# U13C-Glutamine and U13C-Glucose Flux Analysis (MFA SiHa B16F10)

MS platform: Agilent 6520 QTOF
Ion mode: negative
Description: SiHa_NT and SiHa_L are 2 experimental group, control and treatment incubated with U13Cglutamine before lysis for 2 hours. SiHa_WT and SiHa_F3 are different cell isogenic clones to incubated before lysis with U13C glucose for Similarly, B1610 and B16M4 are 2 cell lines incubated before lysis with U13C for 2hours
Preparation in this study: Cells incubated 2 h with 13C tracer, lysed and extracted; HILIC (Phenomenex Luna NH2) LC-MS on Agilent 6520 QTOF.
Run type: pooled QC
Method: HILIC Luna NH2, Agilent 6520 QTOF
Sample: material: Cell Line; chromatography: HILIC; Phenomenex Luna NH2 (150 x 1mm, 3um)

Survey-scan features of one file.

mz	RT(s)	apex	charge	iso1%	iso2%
575.084	995	5.3e3	-	-	-
285.040	995	4.3e3	-	-	-
216.983	998	7.2e3	1	12	-
252.916	1001	1.7e4	1	14	22
174.947	1001	1.0e4	1	7	-
274.897	1001	9.3e3	-	-	-
96.965	1001	6.5e3	-	-	-
118.945	1001	4.3e3	-	-	-
334.865	1004	8.0e3	-	-	-
259.024	1004	7.6e3	-	-	-
404.046	1004	4.2e3	-	-	-
265.044	1006	7.3e3	-	-	-
288.952	1007	1.4e4	1	16	11
366.929	1007	5.4e3	1	23	18
323.030	1011	1.2e4	-	-	-
346.057	1013	1.7e4	1	15	-
328.054	1013	4.4e3	1	28	28
194.938	1017	7.4e3	-	-	-
116.965	1020	5.8e3	-	-	-
112.939	1021	5.8e3	-	-	-
238.873	1021	4.5e3	-	-	-
237.873	1021	4.1e3	-	-	-
240.872	1022	6.2e3	-	-	-
156.949	1022	5.1e3	-	-	-
210.920	1027	4.4e3	-	-	-
308.081	1031	6.0e3	-	-	-
307.081	1032	7.5e3	-	-	-
310.904	1032	6.2e3	-	-	-
649.102	1033	5.0e3	-	-	-
305.070	1036	1.5e4	2	27	-
633.127	1036	1.2e4	1	26	23
616.161	1036	6.0e3	1	30	22
272.092	1036	4.4e3	-	-	-
611.146	1037	6.3e4	1	29	23
615.155	1037	4.4e3	-	-	-
330.902	1040	9.7e3	-	-	-
256.898	1040	4.2e3	-	-	-
174.949	1041	5.3e4	1	6	-
294.884	1041	1.2e4	1	15	23
338.892	1041	8.8e3	-	-	-
771.317	1041	7.4e3	1	41	-
314.892	1041	5.3e3	-	-	-
291.033	1041	4.5e3	-	-	-
236.913	1041	4.4e3	-	-	-
234.916	1042	3.9e4	-	-	-
252.926	1042	2.2e4	-	-	-
390.868	1042	6.7e3	-	-	-
398.859	1044	4.4e3	1	28	22
312.892	1045	2.4e4	-	-	-
372.860	1045	6.1e3	-	-	-
235.915	1045	4.5e3	-	-	-
544.190	1049	2.9e4	1	26	6
263.007	1049	1.6e4	-	-	-
457.159	1051	3.8e4	1	23	-
274.886	1056	4.1e3	-	-	-
247.058	1057	7.9e3	1	15	-
194.912	1059	2.4e4	-	-	-
272.884	1060	9.8e3	1	19	-
195.910	1060	4.1e3	-	-	-
285.076	1062	9.3e3	-	-	-
303.086	1063	1.7e4	-	-	-
286.914	1071	4.1e3	1	22	-
207.072	1088	9.6e3	-	-	-
685.202	1088	5.0e3	1	44	-
422.090	1089	4.2e3	1	24	-
194.935	1093	7.8e3	1	12	-
579.029	1100	5.7e3	1	20	-
113.018	1108	4.4e3	-	-	-
197.041	1109	5.4e3	-	-	-
294.996	1110	8.5e3	1	29	-
194.032	1111	2.9e4	-	-	-
115.024	1111	4.8e3	-	-	-
196.038	1112	2.1e4	-	-	-
111.011	1112	9.0e3	-	-	-
114.021	1112	5.5e3	-	-	-
297.003	1112	4.2e3	-	-	-
191.022	1113	1.3e5	1	13	-
193.029	1113	5.0e4	-	-	-
195.035	1113	4.0e4	-	-	-
129.022	1113	4.8e3	-	-	-
194.939	1130	6.1e3	-	-	-
234.923	1131	5.2e3	-	-	-
440.134	1135	3.3e4	1	24	5
156.949	1136	6.7e3	-	-	-
194.940	1144	6.9e3	-	-	-
402.998	1150	1.0e4	1	15	-
426.024	1157	3.9e4	1	14	4
463.979	1157	7.3e3	1	18	-
504.001	1157	5.0e3	-	-	-
448.005	1157	4.1e3	-	-	-
431.041	1159	4.9e3	1	24	-
302.054	1175	3.1e4	1	18	9
358.020	1175	7.7e3	1	15	16
320.065	1176	5.5e4	1	16	-
240.056	1177	6.6e3	-	-	-
240.053	1178	7.5e3	1	18	-
270.882	1179	1.1e4	-	-	-
322.071	1179	5.0e3	-	-	-
194.936	1184	5.9e3	-	-	-
132.939	1190	7.9e3	-	-	-
270.931	1191	4.3e3	-	-	-
345.013	1192	6.1e3	-	-	-
338.989	1193	4.1e3	-	-	-
210.916	1194	1.3e4	-	-	-
192.905	1195	8.2e3	-	-	-
194.940	1208	5.8e3	-	-	-
442.018	1209	4.8e3	-	-	-
270.933	1209	4.1e3	-	-	-
270.883	1219	1.1e4	-	-	-
173.960	1223	1.5e4	-	-	-
194.939	1244	4.6e3	-	-	-
194.936	1263	5.1e3	-	-	-
481.978	1266	1.1e4	-	-	-
519.932	1267	7.4e3	-	-	-
402.013	1268	7.2e3	-	-	-
306.078	1273	2.2e4	1	16	-
194.934	1274	4.7e3	-	-	-
270.933	1275	4.0e3	-	-	-
440.942	1279	5.9e3	-	-	-
402.996	1281	2.9e4	1	14	9
580.859	1281	4.7e3	-	-	-
525.933	1282	5.2e3	1	55	-
480.975	1282	4.7e3	-	-	-
424.978	1282	4.2e3	-	-	-
482.962	1283	4.7e4	1	13	8
520.916	1283	2.2e4	1	14	17
487.980	1283	8.8e3	1	36	-
504.944	1283	8.5e3	-	-	-
558.875	1283	4.7e3	-	-	-
524.920	1284	6.8e3	-	-	-
542.915	1285	6.4e3	-	-	-
408.013	1291	5.3e3	-	-	-
158.927	1294	4.2e3	-	-	-
427.026	1295	7.9e3	-	-	-
545.944	1296	6.7e3	-	-	-
548.957	1297	8.4e3	-	-	-
544.946	1298	8.1e3	-	-	-
431.039	1298	6.0e3	-	-	-
504.000	1298	4.8e3	-	-	-
505.989	1299	1.5e5	1	14	5
426.023	1299	5.6e4	-	-	-
581.901	1299	8.0e3	-	-	-
527.970	1300	1.8e4	-	-	-
565.947	1300	1.7e4	1	20	-
511.005	1300	1.6e4	1	23	9
448.004	1300	7.3e3	-	-	-
583.960	1300	4.9e3	-	-	-
549.954	1300	4.1e3	-	-	-
543.944	1301	5.3e4	-	-	-
547.945	1301	1.5e4	-	-	-
603.910	1301	6.6e3	-	-	-
346.056	1301	4.1e3	-	-	-
440.873	1306	1.8e4	-	-	-
622.824	1306	4.0e3	-	-	-
380.907	1309	6.7e3	1	31	-
413.860	1321	4.0e3	-	-	-
194.939	1329	5.4e3	-	-	-
413.863	1335	4.5e3	-	-	-
259.922	1338	4.4e3	-	-	-
258.922	1354	2.2e4	-	-	-
442.017	1354	7.3e3	1	18	-
521.984	1355	1.2e4	1	16	-
439.877	1356	8.5e3	-	-	-
442.871	1356	4.4e3	-	-	-
257.926	1357	5.6e3	-	-	-
520.849	1358	5.4e3	-	-	-
413.863	1358	4.4e3	-	-	-
441.873	1363	6.2e3	-	-	-
270.884	1367	8.2e3	-	-	-
330.849	1383	4.5e3	-	-	-
413.860	1385	4.5e3	-	-	-
501.840	1387	4.3e3	-	-	-
270.882	1390	7.3e3	-	-	-
500.840	1392	1.0e4	-	-	-
338.898	1394	2.0e4	-	-	-
336.900	1395	1.2e5	-	-	-
519.850	1395	7.8e3	-	-	-
335.903	1396	2.8e4	-	-	-
413.863	1397	5.1e3	-	-	-
517.853	1399	8.7e3	-	-	-
318.889	1400	7.8e3	-	-	-
499.843	1401	4.8e3	-	-	-
413.856	1405	5.0e3	-	-	-
578.817	1409	1.6e4	-	-	-
682.791	1409	4.7e3	-	-	-
518.850	1414	1.9e4	-	-	-
580.815	1415	5.6e3	-	-	-
577.820	1423	7.7e3	-	-	-
413.856	1425	5.0e3	-	-	-
579.817	1433	7.4e3	-	-	-
413.826	1434	5.0e3	-	-	-
413.874	1434	4.8e3	-	-	-
596.820	1449	4.1e3	1	52	-
413.853	1452	4.6e3	-	-	-
413.874	1459	4.9e3	-	-	-
413.827	1486	5.1e3	-	-	-
413.854	1495	5.1e3	-	-	-
413.827	1506	5.6e3	-	-	-
413.851	1528	5.5e3	-	-	-
413.874	1561	5.7e3	-	-	-
455.836	1567	5.0e3	-	-	-
458.831	1576	6.2e3	-	-	-
474.843	1577	6.0e4	-	-	-
473.846	1577	1.4e4	-	-	-
457.833	1577	7.8e3	-	-	-
395.870	1578	1.9e4	-	-	-
318.889	1578	7.6e3	-	-	-
415.875	1578	6.2e3	-	-	-
186.975	1578	4.3e3	-	-	-
337.900	1579	2.8e4	-	-	-
656.793	1579	7.4e3	-	-	-
477.841	1582	4.7e3	-	-	-
638.784	1583	6.3e3	-	-	-
533.813	1584	6.4e3	-	-	-
475.843	1585	2.2e4	-	-	-
476.841	1586	1.7e4	-	-	-
399.864	1595	4.1e3	-	-	-
397.866	1596	2.4e4	-	-	-
413.873	1596	6.3e3	-	-	-
596.812	1596	4.1e3	-	-	-
456.833	1597	2.0e4	-	-	-
155.948	1598	1.8e4	-	-	-
396.866	1601	7.8e4	-	-	-
534.810	1601	2.6e4	1	42	33
412.826	1601	2.2e4	-	-	-
398.864	1601	1.9e4	-	-	-
594.777	1601	7.3e3	-	-	-
172.959	1602	2.7e5	-	-	-
154.949	1602	1.7e5	-	-	-
173.959	1602	2.8e4	-	-	-
414.875	1602	2.1e4	-	-	-
416.874	1602	4.7e3	-	-	-
552.818	1605	9.1e3	-	-	-
612.786	1605	5.1e3	1	49	41
550.769	1606	5.1e3	-	-	-
430.836	1607	1.6e4	1	33	31
413.827	1607	7.3e3	-	-	-
491.802	1607	4.1e3	-	-	-
275.882	1607	4.1e3	-	-	-
370.870	1608	4.1e4	-	-	-
214.915	1608	6.8e3	-	-	-
310.903	1609	4.8e4	-	-	-
352.859	1609	3.4e4	1	28	-
294.891	1609	2.1e4	-	-	-
156.947	1609	1.4e4	-	-	-
372.868	1609	9.6e3	-	-	-
292.893	1610	1.2e5	-	-	-
232.926	1610	9.4e4	-	-	-
136.938	1610	4.1e4	-	-	-
174.957	1610	2.3e4	1	10	-
274.882	1610	2.0e4	-	-	-
155.951	1610	1.7e4	-	-	-
490.803	1611	1.1e4	-	-	-
137.938	1611	4.9e3	-	-	-
371.869	1612	1.1e4	-	-	-
293.892	1613	2.6e4	-	-	-
233.926	1613	1.5e4	-	-	-
196.906	1613	5.2e3	-	-	-
354.857	1614	7.8e3	-	-	-
234.923	1615	1.3e4	-	-	-
312.987	1615	4.9e3	-	-	-
311.903	1616	1.1e4	-	-	-
312.900	1616	9.4e3	-	-	-
248.975	1627	6.4e3	-	-	-
235.184	1628	8.8e3	-	-	-
59.017	1630	3.7e4	-	-	-
271.103	1631	6.3e4	1	18	6
289.060	1631	3.6e4	1	22	11
349.026	1631	5.2e3	1	34	17
211.082	1632	4.3e4	1	17	6
93.038	1632	2.1e4	1	8	-
349.075	1632	4.6e3	-	-	-
265.150	1639	3.2e4	1	15	7
285.101	1644	2.9e4	1	22	11
176.047	1644	4.7e3	-	-	-
345.116	1645	6.5e3	1	33	-
255.235	1646	5.1e3	-	-	-
253.022	1646	4.1e3	-	-	-
283.266	1656	1.1e4	-	-	-
466.172	1663	1.2e4	-	-	-
359.120	1663	5.5e3	1	33	-
543.101	1664	1.2e4	1	44	-
286.913	1665	4.3e3	-	-	-
405.158	1666	1.3e5	1	31	12
467.169	1666	4.7e3	-	-	-
465.170	1667	3.4e4	-	-	-
441.134	1667	1.8e4	1	34	48
306.078	1667	4.3e3	1	17	-
263.006	1682	1.8e4	-	-	-
194.908	1682	5.5e3	-	-	-
578.817	1688	4.9e3	-	-	-
479.176	1689	6.9e3	1	40	-
518.850	1693	6.3e3	-	-	-
194.912	1704	6.4e3	-	-	-
440.873	1708	6.6e3	-	-	-
331.268	1719	3.1e4	1	27	8
392.292	1719	1.0e4	-	-	-
409.245	1720	7.8e3	1	37	-
391.290	1723	3.7e4	-	-	-
599.233	1727	2.0e4	1	47	23
194.909	1727	6.3e3	-	-	-
635.208	1727	5.1e3	1	49	53
745.558	1740	7.9e3	-	-	-
744.555	1743	1.7e4	-	-	-
194.911	1745	6.6e3	-	-	-
265.149	1762	1.4e4	-	-	-
390.312	1772	7.2e3	-	-	-
329.289	1774	7.3e3	-	-	-
389.310	1783	2.3e4	-	-	-
194.911	1799	5.7e3	-	-	-
194.909	1813	5.6e3	-	-	-
846.623	1863	7.0e3	1	56	-
248.973	1863	4.5e3	-	-	-
194.910	1870	6.6e3	-	-	-
848.608	1871	6.5e3	1	51	-
728.558	1886	5.5e3	1	47	19
194.910	1946	6.3e3	-	-	-
194.907	1978	6.3e3	-	-	-
194.911	2007	6.3e3	-	-	-
194.910	2072	6.4e3	-	-	-
